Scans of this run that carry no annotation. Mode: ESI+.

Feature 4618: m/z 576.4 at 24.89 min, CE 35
576.1	100

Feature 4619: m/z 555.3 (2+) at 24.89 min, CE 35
294.7	14
324.6	4
384.0	1
398.8	2
456.4	23
464.9	6
474.0	13
480.1	2
486.5	1
546.0	4
576.1	1
618.3	2
636.0	100
637.2	5

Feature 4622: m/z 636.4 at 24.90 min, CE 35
546.9	2
576.1	100
577.1	20
618.2	2
636.1	76

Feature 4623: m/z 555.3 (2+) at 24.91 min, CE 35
294.8	16
324.7	5
384.1	1
398.9	3
455.8	5
456.5	20
457.5	1
465.0	6
474.0	13
475.2	1
480.0	3
486.6	1
545.9	4
576.1	2
618.3	2
636.0	100
637.1	21

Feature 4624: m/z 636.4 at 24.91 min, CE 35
548.1	2
577.0	100
578.2	8
619.1	2

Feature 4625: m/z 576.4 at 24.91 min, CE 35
576.1	100

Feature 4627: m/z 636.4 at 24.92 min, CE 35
547.0	2
576.1	100
577.2	13
618.1	2
636.1	70

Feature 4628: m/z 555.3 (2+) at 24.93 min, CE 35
294.7	13
324.8	4
398.7	3
455.6	4
456.4	22
464.2	2
464.9	5
474.0	13
479.8	2
486.6	1
545.8	3
576.2	1
618.4	1
636.0	100
637.1	5

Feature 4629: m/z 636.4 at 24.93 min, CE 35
548.1	1
577.1	100
578.2	5
619.1	2

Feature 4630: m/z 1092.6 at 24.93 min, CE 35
414.1	1
474.1	3
636.1	2
960.2	1
1032.2	100
1033.3	7
1074.1	3
1092.3	1

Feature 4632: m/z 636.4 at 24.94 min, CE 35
546.9	1
576.1	100
577.0	17
618.1	2
636.1	73

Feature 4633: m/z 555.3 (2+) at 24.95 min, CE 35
294.7	14
324.6	5
398.9	3
455.8	4
456.5	20
464.1	2
464.9	4
474.0	12
480.1	1
486.5	1
545.4	1
546.0	3
576.1	2
618.4	2
636.0	100
637.2	10

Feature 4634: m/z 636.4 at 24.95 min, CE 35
577.0	100
578.2	9
619.1	2

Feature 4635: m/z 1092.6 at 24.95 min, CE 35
414.1	1
474.1	2
636.2	2
960.2	1
1032.2	100
1033.3	7
1074.2	4
1092.3	2

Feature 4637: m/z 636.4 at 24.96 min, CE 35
547.0	1
576.1	100
577.1	23
617.9	1
619.0	1
636.1	67

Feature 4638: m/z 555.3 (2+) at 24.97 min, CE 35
294.6	14
324.7	4
384.0	1
398.9	2
455.8	4
456.5	23
464.5	4
465.2	3
474.0	13
479.9	3
486.4	1
545.8	3
576.2	2
618.4	2
636.0	100
637.2	9

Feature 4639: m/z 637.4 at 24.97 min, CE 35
548.1	1
576.2	9
577.2	100
578.1	6
619.1	2
637.1	75

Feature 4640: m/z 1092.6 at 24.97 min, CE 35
414.2	1
474.0	3
636.1	1
960.3	1
1032.2	100
1033.3	7
1074.2	4
1092.3	1

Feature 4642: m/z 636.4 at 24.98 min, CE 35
547.0	1
576.1	100
577.1	21
618.1	2
636.1	73

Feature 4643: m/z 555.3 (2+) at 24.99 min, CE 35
294.7	14
324.7	4
398.4	2
399.1	2
455.2	1
456.4	27
464.5	5
465.1	3
474.0	14
480.0	1
486.7	1
545.2	1
546.0	3
576.0	2
618.4	2
636.0	100
637.0	3

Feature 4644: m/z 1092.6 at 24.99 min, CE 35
414.2	1
474.1	2
636.1	2
1032.2	100
1033.3	8
1074.2	4
1092.3	1

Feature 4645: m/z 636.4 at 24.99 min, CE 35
548.1	1
577.0	100
578.1	6
619.1	1

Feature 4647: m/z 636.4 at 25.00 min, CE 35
547.0	1
576.1	100
577.2	17
618.1	2
636.1	76

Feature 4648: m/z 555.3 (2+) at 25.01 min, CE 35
294.6	15
324.7	5
384.0	1
398.3	1
399.0	2
455.4	2
456.4	25
464.2	2
465.0	6
474.0	13
479.3	1
479.9	2
486.4	2
545.9	4
576.0	2
618.5	1
636.0	100
637.0	8

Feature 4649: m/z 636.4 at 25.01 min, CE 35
548.1	1
576.3	13
577.1	100
578.1	9
619.0	2

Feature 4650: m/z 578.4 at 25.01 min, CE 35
578.2	100

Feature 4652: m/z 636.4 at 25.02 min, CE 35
547.0	2
548.1	1
576.1	100
577.1	18
618.1	2
636.0	74

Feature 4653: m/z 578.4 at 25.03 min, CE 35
578.1	100

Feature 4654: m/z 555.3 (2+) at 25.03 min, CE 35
294.6	15
324.6	5
384.0	1
398.5	2
399.1	1
455.8	5
456.5	20
464.2	2
465.0	5
474.0	12
480.1	2
486.4	1
545.6	2
546.2	2
576.1	1
618.6	1
636.1	100
637.1	6

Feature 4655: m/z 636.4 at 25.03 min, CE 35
548.1	1
576.3	12
577.2	100
578.2	8
619.1	2

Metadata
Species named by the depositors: Solanum lycopersicum
Mass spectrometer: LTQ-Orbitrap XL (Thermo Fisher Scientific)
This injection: dev stage: stage 1 fruit; organism: Solanum lycopersicum; ecotype: Micro-Tom; tissue: fruit; cultivar: Micro-Tom
Title: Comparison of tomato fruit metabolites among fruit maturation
